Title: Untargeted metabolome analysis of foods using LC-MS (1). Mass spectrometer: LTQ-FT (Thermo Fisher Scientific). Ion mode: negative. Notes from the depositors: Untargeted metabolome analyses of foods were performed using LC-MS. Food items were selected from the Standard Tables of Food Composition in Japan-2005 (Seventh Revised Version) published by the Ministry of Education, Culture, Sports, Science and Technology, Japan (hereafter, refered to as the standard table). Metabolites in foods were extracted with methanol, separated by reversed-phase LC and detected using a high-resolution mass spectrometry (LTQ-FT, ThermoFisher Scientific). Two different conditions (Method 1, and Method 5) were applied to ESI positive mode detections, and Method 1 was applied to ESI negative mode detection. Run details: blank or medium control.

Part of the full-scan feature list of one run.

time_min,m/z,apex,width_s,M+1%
103.07,496.351,1.6e3,126,-
103.07,471.264,1.5e3,30,-
103.07,779.501,1.4e3,49,59
103.07,1144.932,1.2e3,27,-
103.07,518.266,1.2e3,71,-
103.07,758.529,1.0e3,36,-
103.07,481.888,8.6e2,24,-
103.07,472.275,7.5e2,22,-
103.12,920.747,1.9e3,19,-
103.12,502.234,1.6e3,16,-
103.12,601.347,1.5e3,27,-
103.12,377.201,1.1e3,56,-
103.12,502.288,1.0e3,19,-
103.12,409.273,9.4e2,41,-
103.12,787.519,8.8e2,55,-
103.16,532.131,1.5e3,64,-
103.16,520.335,1.3e3,158,-
103.16,811.525,1.3e3,92,-
103.16,566.346,1.2e3,102,-
103.16,669.533,1.2e3,178,-
103.16,789.236,1.0e3,19,-
103.16,539.273,1.0e3,73,-
103.16,481.230,8.2e2,30,-
103.16,289.184,7.8e2,52,-
103.16,515.235,6.9e2,27,-
103.21,651.302,1.4e3,118,-
103.21,468.232,1.4e3,112,-
103.21,773.520,1.2e3,75,-
103.21,439.380,1.1e3,36,-
103.21,530.229,9.6e2,58,-
103.21,827.455,9.0e2,22,-
103.21,516.727,9.0e2,73,-
103.21,495.406,8.9e2,91,-
103.25,279.164,1.4e3,104,-
103.25,455.375,1.1e3,60,-
103.25,681.480,1.0e3,22,-
103.25,479.324,9.1e2,24,-
103.25,368.302,8.4e2,16,-
103.25,480.921,7.9e2,25,-
103.25,422.799,6.6e2,22,-
103.25,475.232,6.3e2,16,-
103.30,569.366,1.2e3,67,-
103.30,521.261,1.2e3,55,-
103.30,687.543,1.1e3,99,-
103.30,739.526,9.3e2,55,-
103.30,724.534,8.4e2,36,-
103.30,752.567,8.3e2,41,-
103.30,815.496,8.0e2,47,-
103.30,749.704,7.4e2,25,-
103.30,442.266,7.4e2,19,-
103.30,667.516,7.2e2,33,-
103.30,407.257,7.0e2,22,-
103.30,251.072,6.7e2,50,-
103.34,708.537,1.7e3,33,-
103.34,843.535,1.5e3,22,-
103.34,734.553,1.5e3,138,-
103.34,281.249,1.1e3,132,-
103.34,477.327,9.5e2,126,-
103.34,788.443,9.1e2,30,-
103.39,920.723,1.9e3,36,-
103.39,368.297,1.1e3,41,-
103.39,1044.939,9.7e2,19,-
103.39,598.318,9.3e2,67,-
103.39,711.269,6.8e2,14,-
103.43,505.207,1.9e3,148,-
103.43,643.320,1.6e3,246,-
103.43,635.288,1.0e3,77,-
103.43,506.380,9.4e2,134,-
103.43,445.250,7.9e2,33,-
103.43,373.187,5.6e2,22,-
103.48,460.375,1.7e3,47,-
103.48,563.249,9.5e2,33,-
103.48,670.713,8.9e2,67,-
103.53,502.225,1.7e3,33,-
103.53,405.266,1.1e3,17,-
103.53,634.295,8.1e2,102,-
103.53,695.461,7.3e2,31,-
103.53,481.390,6.6e2,22,-
103.53,1094.936,6.2e2,22,-
103.53,481.566,6.0e2,36,-
103.57,766.561,1.9e3,161,-
103.57,755.510,1.8e3,179,-
103.57,742.534,1.2e3,140,-
103.57,502.288,9.0e2,25,-
103.57,377.201,8.9e2,22,-
103.57,483.406,7.0e2,31,-
103.62,574.322,2.0e3,117,-
103.62,425.364,1.6e3,28,-
103.62,381.338,1.1e3,22,-
103.62,1250.316,9.6e2,17,-
103.62,514.243,9.4e2,69,-
103.62,725.516,8.2e2,36,-
103.62,701.524,8.1e2,45,-
103.62,747.492,7.1e2,51,-
103.66,472.278,1.1e3,45,-
103.66,525.417,1.1e3,88,-
103.66,285.208,1.1e3,56,-
103.66,844.094,1.1e3,50,-
103.66,743.527,9.6e2,132,-
103.71,253.254,1.4e3,88,-
103.71,534.128,1.0e3,58,-
103.71,513.303,8.9e2,129,-
103.71,387.276,8.5e2,99,-
103.71,269.212,8.3e2,22,-
103.71,543.314,7.8e2,20,-
103.76,496.350,1.7e3,23,-
103.76,542.160,1.0e3,17,-
103.76,474.211,8.9e2,17,-
103.76,802.511,8.6e2,31,-
103.76,406.290,8.6e2,97,-
103.76,368.288,7.8e2,28,-
103.76,236.096,6.4e2,20,-
103.76,656.557,6.4e2,37,-
103.80,920.694,1.5e3,25,-
103.80,527.291,1.1e3,150,-
103.80,549.526,9.1e2,103,-
103.80,681.555,7.9e2,48,-
103.80,433.318,6.6e2,48,-
103.85,460.353,1.6e3,62,-
103.85,470.244,9.3e2,102,-
103.85,368.283,8.9e2,14,-
103.85,1365.984,8.0e2,26,-
103.85,539.272,7.3e2,51,-
103.85,613.308,7.2e2,22,-
103.85,575.249,6.7e2,42,-
103.85,805.733,5.5e2,31,-
103.90,577.229,1.1e3,142,-
103.90,464.278,1.0e3,48,-
103.90,544.968,7.8e2,102,-
103.90,283.228,6.9e2,34,-
103.90,407.193,6.1e2,42,-
103.95,555.314,1.2e3,81,-
103.95,576.326,1.2e3,71,-
103.95,567.303,7.6e2,37,-
103.95,1082.773,7.5e2,48,-
103.99,1348.939,1.5e3,28,-
103.99,787.501,1.3e3,61,-
103.99,601.347,1.3e3,51,-
103.99,712.542,1.0e3,124,-
103.99,757.507,8.2e2,77,-
103.99,751.571,7.6e2,31,-
103.99,705.679,6.7e2,11,-
104.04,789.213,1.8e3,9,-
104.04,743.510,9.7e2,37,-
104.04,471.333,9.6e2,20,-
104.04,994.943,6.7e2,26,-
104.04,475.234,5.9e2,28,-
104.09,757.525,1.5e3,145,-
104.09,329.252,1.0e3,28,-
104.09,756.515,9.3e2,74,-
104.09,587.257,8.9e2,37,-
104.09,498.348,8.8e2,85,-
104.09,1144.932,8.7e2,42,-
104.09,403.265,8.5e2,14,-
104.09,442.267,8.2e2,71,-
104.09,397.333,5.5e2,28,-
104.14,381.260,1.2e3,87,-
104.14,687.544,1.0e3,71,-
104.14,602.341,6.8e2,68,-
104.14,471.293,6.7e2,71,-
104.14,509.422,5.2e2,31,-
104.18,1240.286,1.8e3,85,-
104.18,689.587,1.7e3,164,-
104.18,521.084,1.0e3,14,-
104.18,681.534,8.0e2,46,-
104.23,1104.840,1.6e3,34,-
104.23,1118.883,9.5e2,77,-
104.23,403.217,7.3e2,48,-
104.23,473.307,7.0e2,17,-
104.23,391.289,6.3e2,28,-
104.23,765.522,5.9e2,40,-
104.28,627.413,1.8e3,51,32
104.28,460.360,1.6e3,40,-
104.28,502.209,1.5e3,40,-
104.28,368.291,1.1e3,40,-
104.28,635.288,1.1e3,66,-
104.28,1242.286,8.7e2,60,-
104.28,553.449,8.6e2,34,-
104.28,581.444,7.3e2,63,-
104.28,340.204,7.2e2,54,-
104.32,481.230,5.8e2,63,-
104.37,552.412,1.5e3,26,-
104.37,547.273,1.2e3,85,-
104.37,601.348,1.2e3,43,-
104.37,533.389,1.1e3,153,-
104.42,963.543,8.8e2,23,-
104.42,265.148,7.9e2,31,-
104.42,565.610,6.9e2,34,-
104.42,515.495,6.3e2,23,-
104.42,329.234,5.2e2,17,-
104.47,1042.248,1.9e3,69,-
104.47,398.259,1.7e3,43,-
104.47,566.348,1.0e3,49,-
104.47,464.277,9.6e2,11,-
104.47,801.480,9.5e2,121,-
104.47,683.513,7.4e2,26,-
104.47,567.464,6.8e2,51,-
104.47,763.722,6.5e2,26,-
104.47,368.285,6.2e2,31,-
104.47,747.871,5.6e2,20,-
104.52,493.285,1.3e3,80,-
104.52,782.548,1.3e3,85,-
104.52,479.324,1.1e3,40,-
104.52,1109.994,1.0e3,17,-
104.52,482.427,1.0e3,26,-
104.52,758.529,9.7e2,43,-
104.52,691.530,9.3e2,51,-
104.52,518.263,7.8e2,20,-
104.56,585.366,7.8e2,34,-
104.56,426.244,7.0e2,49,-
104.56,669.497,5.4e2,17,-
104.61,469.295,1.5e3,281,-
104.61,854.491,1.2e3,31,-
104.61,751.572,1.1e3,26,-
104.61,472.278,9.5e2,37,-
104.61,736.560,9.1e2,102,-
104.66,312.172,1.8e3,43,-
104.66,460.369,1.3e3,20,-
104.66,563.249,9.5e2,23,-
104.66,368.292,8.5e2,14,-
104.71,719.694,1.2e3,153,-
104.71,1267.305,1.1e3,118,71
104.71,972.188,1.1e3,11,-
104.71,660.311,1.1e3,37,-
104.71,435.297,8.6e2,102,-
104.71,1144.935,8.4e2,26,-
104.71,761.600,8.4e2,48,-
104.71,511.401,7.1e2,20,-
104.71,651.522,6.4e2,32,-
104.71,406.290,6.4e2,17,-
104.75,613.825,1.9e3,20,-
104.75,1241.285,1.6e3,49,-
104.75,1027.255,1.4e3,37,66
104.75,705.574,1.3e3,37,-
104.75,641.429,1.3e3,20,-
104.75,451.380,9.9e2,29,-
104.75,653.298,8.7e2,23,-
104.75,469.390,8.1e2,40,-
104.75,1045.245,7.2e2,51,-
104.75,443.303,7.1e2,31,-
104.75,690.563,7.1e2,17,-
104.75,769.488,7.1e2,17,-
104.75,498.293,7.0e2,49,-
104.80,446.243,1.3e3,29,-
104.80,598.318,1.2e3,54,-
104.80,509.280,9.6e2,91,-
104.80,452.296,6.7e2,46,-
104.80,575.249,6.6e2,20,-
104.85,473.271,1.7e3,74,-
104.85,1264.307,1.5e3,80,102
104.85,429.214,1.3e3,246,-
104.85,448.301,1.1e3,29,-
104.85,518.266,1.0e3,20,-
104.85,474.212,9.1e2,29,-
104.85,743.510,8.5e2,32,-
104.85,539.272,8.0e2,26,-
104.85,1165.993,8.0e2,77,-
104.85,701.524,7.9e2,17,-
104.85,545.293,7.4e2,29,-
104.85,497.423,7.0e2,14,-
104.85,440.287,7.0e2,26,-
104.90,1248.317,1.8e3,14,-
104.90,544.281,1.6e3,96,-
104.90,441.281,1.6e3,214,-
104.90,394.586,1.6e3,40,-
104.90,1044.248,1.3e3,32,-
104.90,724.523,1.2e3,74,-
104.90,453.396,1.1e3,14,-
104.90,1365.983,9.8e2,34,-
104.90,667.517,9.5e2,83,-
104.90,593.356,9.1e2,134,-
104.90,417.287,8.9e2,94,-
104.90,705.679,8.3e2,40,-
104.90,313.079,8.1e2,20,-
104.90,310.178,7.7e2,20,-
104.90,311.223,7.0e2,63,-
104.95,1025.257,1.7e3,49,-
104.95,1237.288,1.7e3,54,-
104.95,806.516,1.3e3,49,-
104.95,528.304,1.2e3,91,-
104.95,444.228,7.4e2,17,-
104.95,553.448,6.9e2,17,-
104.95,327.291,6.8e2,12,-
104.95,279.164,6.7e2,20,-
104.95,541.316,6.3e2,17,-
104.95,1091.803,5.3e2,23,-
105.15,630.626,1.2e3,19,-
105.15,163.851,7.1e2,39,-
105.19,778.645,2.0e3,16,-
105.19,292.869,1.9e3,16,-
105.19,1343.904,1.9e3,56,-
105.19,480.174,1.9e3,19,-
105.19,1122.413,1.9e3,13,-
105.19,559.891,1.9e3,16,-
105.19,340.855,1.9e3,21,-
105.19,568.643,1.9e3,32,-
105.19,188.933,1.9e3,11,-
105.19,406.794,1.8e3,16,-
105.19,552.440,1.8e3,8,-
105.19,552.406,1.8e3,19,-
105.19,564.278,1.8e3,21,-
105.19,449.382,1.7e3,16,-
105.19,813.583,1.6e3,11,-
105.19,750.992,1.6e3,16,-
105.19,451.072,1.5e3,110,-
105.19,732.639,1.5e3,16,-
105.19,477.716,1.4e3,19,-
105.19,517.597,1.4e3,13,-
105.19,450.788,1.2e3,39,-
105.19,670.718,1.2e3,65,-
105.19,656.642,1.1e3,21,-
105.19,539.716,1.1e3,29,-
105.23,512.709,2.0e3,32,-
105.23,449.944,1.9e3,16,-
105.23,891.573,1.9e3,7,-
105.23,448.263,1.8e3,19,-
105.23,450.225,1.8e3,24,-
105.23,408.734,1.8e3,33,-
105.23,527.077,1.7e3,24,-
105.23,749.429,1.7e3,21,-
105.23,963.543,1.7e3,21,-
105.23,498.729,1.6e3,21,-
105.23,483.182,1.6e3,15,-
105.23,522.227,1.6e3,27,-
105.23,558.587,1.4e3,13,-
105.23,562.661,1.4e3,11,-
105.23,520.968,1.4e3,27,-
105.23,804.570,1.3e3,16,-
105.23,368.283,1.2e3,15,-
105.23,482.750,8.4e2,16,-
105.27,671.646,1.8e3,27,-
105.27,290.798,1.6e3,15,-
105.27,960.971,1.4e3,30,-
105.27,394.576,1.4e3,16,-
105.27,957.138,1.1e3,46,-
105.27,516.730,1.0e3,33,-
105.27,775.566,9.0e2,27,-
105.31,308.809,1.7e3,24,-
105.31,716.644,1.7e3,29,-
105.31,613.641,1.7e3,27,-
105.31,374.886,1.6e3,16,-
105.31,460.354,1.4e3,51,-
105.31,460.364,1.2e3,24,-
105.31,597.723,1.2e3,16,-
105.31,379.786,1.2e3,22,-
105.31,703.636,1.2e3,16,-
105.31,263.866,1.0e3,25,-
105.31,862.575,9.2e2,22,-
105.31,217.861,9.0e2,14,-
105.31,368.292,8.3e2,27,-
105.36,745.646,1.7e3,24,-
105.36,435.721,1.5e3,21,-
105.36,568.719,9.8e2,11,-
105.36,395.781,9.1e2,22,-
105.36,229.939,5.8e2,32,-
105.40,496.713,1.4e3,32,-
105.40,687.641,1.1e3,20,-
105.40,833.570,1.1e3,31,-
105.40,759.572,1.0e3,23,-
105.40,644.714,9.9e2,20,-
105.40,570.659,9.1e2,35,-
105.40,362.784,8.1e2,25,-
105.40,507.651,8.0e2,20,-
105.40,607.729,8.0e2,20,-
105.40,335.796,8.0e2,24,-
105.45,552.433,1.3e3,11,-
105.45,612.725,1.0e3,22,-
105.45,629.635,9.3e2,19,-
105.45,1118.883,7.6e2,23,-
105.45,551.720,7.1e2,17,-
105.45,291.806,6.7e2,30,-
105.45,279.770,6.1e2,42,-
105.50,522.717,8.7e2,21,-
105.50,611.646,8.0e2,22,-
105.50,422.788,7.9e2,14,-
105.50,1265.988,6.4e2,35,-
105.50,187.929,5.9e2,28,-
105.54,498.784,1.1e3,32,-
105.54,263.775,7.2e2,40,-
105.54,539.641,6.4e2,21,-
105.54,380.739,6.0e2,35,-
105.54,730.570,5.3e2,21,-
105.59,597.647,9.5e2,24,-
105.59,594.647,6.0e2,19,-
105.59,607.654,5.7e2,30,-
105.59,486.785,5.3e2,12,-
105.64,335.796,8.3e2,29,-
105.69,613.768,1.4e3,21,-
105.69,283.801,5.9e2,35,-
105.69,424.924,5.7e2,28,-
105.75,365.862,8.2e2,35,-
105.81,424.934,1.1e3,25,-
105.81,394.582,1.0e3,44,-
105.81,920.668,7.4e2,21,-
105.81,502.192,7.1e2,21,-
105.92,690.505,1.4e3,32,-
105.92,355.731,7.5e2,52,-
105.98,613.779,1.1e3,25,-
106.05,322.193,9.2e2,33,-
106.05,394.597,6.9e2,46,-
